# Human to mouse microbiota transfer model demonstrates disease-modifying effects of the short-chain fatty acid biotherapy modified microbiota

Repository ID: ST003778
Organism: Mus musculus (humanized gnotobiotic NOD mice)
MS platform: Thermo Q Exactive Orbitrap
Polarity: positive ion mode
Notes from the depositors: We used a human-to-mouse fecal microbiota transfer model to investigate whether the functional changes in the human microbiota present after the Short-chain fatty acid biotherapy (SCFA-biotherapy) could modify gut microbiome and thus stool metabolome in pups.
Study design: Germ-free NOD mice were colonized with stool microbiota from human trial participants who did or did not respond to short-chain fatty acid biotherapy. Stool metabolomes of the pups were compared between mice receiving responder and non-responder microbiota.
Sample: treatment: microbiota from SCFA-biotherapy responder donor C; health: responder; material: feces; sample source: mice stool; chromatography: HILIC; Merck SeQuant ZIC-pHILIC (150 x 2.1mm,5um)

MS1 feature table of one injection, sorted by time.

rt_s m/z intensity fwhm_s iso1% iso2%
356 210.0766 1.8e6 21 - -
356 237.1238 1.8e6 70 - -
356 295.1290 1.5e6 21 - -
356 152.0710 1.4e6 84 - -
356 286.1274 1.2e6 38 - -
356 258.0976 1.1e6 73 - -
356 189.0696 9.8e5 45 - -
356 301.1192 9.6e5 46 - -
357 380.1338 3.1e6 42 27 -
357 270.0975 2.9e6 93 22 -
357 273.0662 2.6e6 66 - -
357 273.0856 2.5e6 26 - -
357 324.1435 2.2e6 17 - -
357 180.0660 1.7e6 72 - -
357 220.1183 1.6e6 7 - -
357 228.0870 1.6e6 72 - -
357 282.0969 1.5e6 54 - -
357 332.1129 1.1e6 14 - -
357 246.1341 9.7e5 64 - -
357 262.1291 9.6e5 49 - -
358 312.1074 5.0e6 60 - -
358 226.1078 3.0e6 64 - -
358 254.1026 3.0e6 106 - -
358 286.1411 2.8e6 115 - -
358 322.1282 2.0e6 45 - -
358 211.1082 1.8e6 46 - -
358 190.1078 1.8e6 66 - -
358 362.1237 1.7e6 75 - -
358 308.1125 1.6e6 17 - -
358 260.1609 1.4e6 73 - -
358 255.0140 1.4e6 23 - -
358 370.1494 1.3e6 38 - -
358 423.1780 1.3e6 10 - -
358 340.1390 1.3e6 30 - -
359 352.1382 2.5e6 65 - -
359 306.1485 2.1e6 17 - -
359 252.0868 1.9e6 109 - -
359 241.1184 1.6e6 117 - -
359 294.1335 1.6e6 96 - -
359 194.0820 1.4e6 47 - -
